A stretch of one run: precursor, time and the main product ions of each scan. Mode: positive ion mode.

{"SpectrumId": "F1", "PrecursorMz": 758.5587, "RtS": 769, "mz": [184.0727, 281.0524, 415.0290, 429.0829, 503.1045, 758.5666], "height": [194, 23, 8, 13, 14, 999]}

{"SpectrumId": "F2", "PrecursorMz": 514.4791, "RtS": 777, "mz": [88.1135, 497.4540, 514.4814], "height": [906, 65, 999]}

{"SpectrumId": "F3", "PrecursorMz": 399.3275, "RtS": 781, "mz": [88.1138, 98.9759, 173.0946, 175.1087, 199.0732, 234.8967, 256.9649, 269.1945, 274.9764, 279.0509, 296.2968, 299.1635, 338.9661, 339.1559, 356.9764, 381.3162, 382.3705, 399.3233], "height": [22, 15, 59, 17, 30, 26, 121, 19, 32, 21, 37, 39, 362, 67, 57, 211, 42, 999]}

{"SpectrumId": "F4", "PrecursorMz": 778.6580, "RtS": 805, "mz": [221.0469, 237.0430, 473.3282, 491.3390, 743.6194, 761.6304, 778.6577], "height": [107, 91, 121, 183, 999, 236, 825]}

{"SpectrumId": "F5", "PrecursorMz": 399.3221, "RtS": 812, "mz": [173.0959, 175.1098, 199.0751, 255.1778, 256.9634, 269.1918, 274.9756, 278.9356, 279.0836, 296.2996, 297.0990, 299.1636, 338.9673, 339.1547, 356.9786, 381.3148, 382.3698, 399.3245], "height": [107, 39, 37, 35, 160, 41, 51, 37, 33, 41, 35, 56, 400, 72, 94, 271, 46, 999]}

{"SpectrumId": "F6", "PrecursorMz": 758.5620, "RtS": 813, "mz": [184.0733, 221.0841, 281.0515, 341.0140, 355.0682, 429.0793, 503.1082, 723.6096, 756.1388, 758.5668], "height": [182, 8, 24, 12, 12, 9, 25, 9, 9, 999]}

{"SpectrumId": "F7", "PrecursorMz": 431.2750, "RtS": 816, "mz": [88.1139, 89.1174, 102.1293, 266.9925, 311.0290, 370.9780, 371.1738, 371.2268, 413.2625, 413.9385, 414.3076], "height": [999, 230, 79, 64, 138, 226, 113, 527, 79, 119, 238]}

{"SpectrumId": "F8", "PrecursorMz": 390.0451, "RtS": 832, "mz": [88.1143, 102.1293, 138.9682, 149.0225, 181.0186, 245.2252, 263.2351, 276.8904, 303.9681, 329.8627, 330.2449, 346.0319, 349.0618, 355.0702, 355.2495, 355.2838, 373.2419, 373.3102], "height": [312, 182, 110, 121, 165, 164, 180, 97, 183, 127, 127, 152, 239, 384, 318, 999, 135, 866]}

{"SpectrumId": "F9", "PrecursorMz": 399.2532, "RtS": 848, "mz": [88.1134, 173.0956, 199.0721, 256.9641, 269.1877, 274.9749, 296.2997, 299.1637, 338.9681, 339.1561, 353.3181, 356.9781, 381.3130, 382.3715, 399.2507], "height": [69, 133, 55, 298, 45, 64, 83, 131, 999, 153, 51, 176, 613, 91, 790]}

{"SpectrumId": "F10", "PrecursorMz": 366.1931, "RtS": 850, "mz": [88.1132, 201.0460, 279.0937, 349.2619, 349.2937, 366.1973], "height": [535, 91, 999, 41, 43, 158]}

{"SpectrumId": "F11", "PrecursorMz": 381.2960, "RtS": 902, "mz": [88.1126, 102.1291, 103.1332, 172.9458, 260.9583, 261.0258, 276.9966, 278.9657, 279.0887, 280.0947, 298.9641, 320.9501, 320.9995, 321.1020, 321.1381, 321.2036, 364.3000, 381.2974], "height": [68, 136, 43, 29, 126, 31, 23, 62, 42, 79, 29, 62, 44, 24, 25, 31, 49, 999]}

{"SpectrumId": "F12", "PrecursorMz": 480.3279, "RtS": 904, "mz": [88.1129, 89.1166, 90.1217, 102.1287, 223.0652, 281.0509, 463.3742], "height": [999, 366, 41, 47, 50, 42, 78]}

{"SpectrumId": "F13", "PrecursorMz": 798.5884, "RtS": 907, "mz": [149.0230, 167.0340, 261.1480, 279.1593, 391.2838, 798.5872], "height": [187, 66, 43, 93, 999, 175]}

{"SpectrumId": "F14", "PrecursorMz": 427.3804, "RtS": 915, "mz": [57.0731, 88.1134, 102.1297, 104.9919, 128.9512, 139.1140, 185.1164, 203.1260, 262.9792, 315.2538, 323.0288, 324.3216, 339.0396, 341.0344, 344.9864, 410.3997, 427.3793], "height": [42, 174, 319, 86, 84, 164, 934, 185, 632, 543, 283, 234, 68, 103, 999, 188, 575]}

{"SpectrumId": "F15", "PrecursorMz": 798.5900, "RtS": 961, "mz": [149.0238, 167.0335, 261.1480, 279.1605, 391.2841, 798.5844], "height": [192, 76, 41, 93, 999, 158]}

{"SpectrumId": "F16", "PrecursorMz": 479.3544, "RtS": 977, "mz": [88.1132, 89.1165], "height": [999, 231]}

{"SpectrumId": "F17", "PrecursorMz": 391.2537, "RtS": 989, "mz": [149.0238, 167.0341, 279.1595], "height": [999, 130, 68]}

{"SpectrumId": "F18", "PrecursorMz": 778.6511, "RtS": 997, "mz": [221.0475, 237.0441, 473.3257, 479.3045, 491.3385, 743.6207, 760.6508, 761.6325, 778.6561], "height": [117, 117, 138, 50, 223, 999, 66, 291, 922]}

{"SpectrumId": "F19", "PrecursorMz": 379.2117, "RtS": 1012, "mz": [88.1151, 98.9741, 102.1275, 149.0228, 172.9426, 196.9477, 214.9538, 232.9626, 256.9660, 256.9980, 258.9657, 260.9550, 274.9742, 275.0104, 276.9735, 319.0083, 319.1798, 362.3114], "height": [77, 62, 51, 373, 113, 116, 999, 96, 144, 138, 422, 51, 58, 253, 189, 182, 42, 45]}

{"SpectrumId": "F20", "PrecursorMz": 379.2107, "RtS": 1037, "mz": [88.1123, 98.9717, 149.0234, 172.9418, 214.9524, 232.9640, 256.9637, 256.9978, 258.9387, 258.9623, 274.9702, 275.0121, 276.9584, 300.8890, 318.9980, 319.1899, 361.2722, 362.3004], "height": [56, 55, 542, 117, 999, 245, 176, 156, 95, 300, 56, 147, 56, 73, 106, 60, 48, 129]}

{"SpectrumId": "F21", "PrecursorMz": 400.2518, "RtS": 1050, "mz": [88.1132, 339.9661, 382.3195, 400.2485], "height": [999, 76, 81, 341]}

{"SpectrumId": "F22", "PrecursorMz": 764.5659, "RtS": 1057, "mz": [102.1285, 184.0710, 579.5364, 617.1760, 764.5716], "height": [126, 6, 104, 13, 999]}

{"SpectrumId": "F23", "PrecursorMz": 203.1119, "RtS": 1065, "mz": [82.9988, 101.0093, 101.9503, 111.0046, 119.0194, 143.0193, 143.0561, 161.0282, 161.0660, 161.9674, 203.1102], "height": [605, 999, 47, 48, 254, 180, 404, 100, 305, 91, 191]}

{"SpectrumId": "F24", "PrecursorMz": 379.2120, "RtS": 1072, "mz": [71.0862, 101.0611, 149.0236, 164.9213, 214.9538, 232.9650, 249.0771, 256.9578, 256.9691, 258.8699, 258.9639, 274.8862, 319.1508, 361.2416, 379.2089], "height": [44, 122, 998, 112, 497, 106, 82, 56, 42, 238, 168, 58, 155, 66, 999]}

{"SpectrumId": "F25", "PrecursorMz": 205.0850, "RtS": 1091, "mz": [58.0662, 84.9956, 102.9657, 103.0067, 118.0881, 124.0844, 125.0229, 127.9542, 143.0771, 145.0158, 145.0513, 159.0886, 163.0272, 170.0863, 170.9659, 186.9902, 187.1330, 205.0834], "height": [89, 418, 165, 342, 999, 156, 104, 105, 139, 140, 449, 117, 149, 273, 167, 279, 127, 92]}

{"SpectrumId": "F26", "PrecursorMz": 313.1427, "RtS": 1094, "mz": [91.0561, 139.1102, 149.0233, 151.0715, 205.0851, 208.9574, 234.8970, 252.9001, 276.9434, 277.2156, 278.2061, 295.2269, 296.1922, 296.2084, 296.2282, 313.1419], "height": [999, 57, 961, 49, 329, 47, 136, 51, 40, 77, 40, 304, 87, 55, 69, 313]}

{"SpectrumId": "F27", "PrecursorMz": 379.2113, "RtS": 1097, "mz": [149.0233, 154.9320, 172.9438, 214.9538, 230.9050, 232.9646, 256.9646, 257.0020, 258.9431, 258.9600, 274.9717, 274.9854, 275.0117, 276.9638, 319.0045, 319.1465, 337.0093, 379.2111], "height": [220, 63, 144, 999, 61, 238, 205, 107, 61, 104, 45, 65, 145, 63, 134, 57, 54, 51]}

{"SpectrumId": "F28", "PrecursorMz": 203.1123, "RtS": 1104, "mz": [82.9992, 101.0092, 111.0038, 119.0191, 143.0195, 143.0557, 161.0296, 161.0665, 203.1127], "height": [648, 999, 65, 243, 202, 488, 95, 307, 189]}

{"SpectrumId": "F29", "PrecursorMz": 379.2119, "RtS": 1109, "mz": [149.0233, 154.9329, 172.9421, 196.9448, 214.9536, 232.9657, 256.9638, 257.0022, 258.9460, 258.9693, 274.9747, 275.0124, 276.9707, 318.9968, 319.1502, 337.0102], "height": [186, 72, 167, 67, 999, 165, 222, 110, 112, 125, 114, 90, 83, 73, 41, 44]}

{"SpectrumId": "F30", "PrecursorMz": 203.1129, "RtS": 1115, "mz": [82.9991, 101.0090, 102.0119, 111.0032, 119.0192, 143.0185, 143.0548, 161.0303, 161.0658, 161.0953, 161.9700, 169.0524, 185.1307, 203.1125], "height": [676, 999, 49, 63, 199, 267, 452, 98, 301, 49, 67, 52, 41, 203]}

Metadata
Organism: Rattus norvegicus
This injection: method: reversed phase LC-QTOF; treatment: ad libitum feeding; time: 52 weeks of diet; feeding state: Fast; material: plasma; genotype: high capacity runner
Title: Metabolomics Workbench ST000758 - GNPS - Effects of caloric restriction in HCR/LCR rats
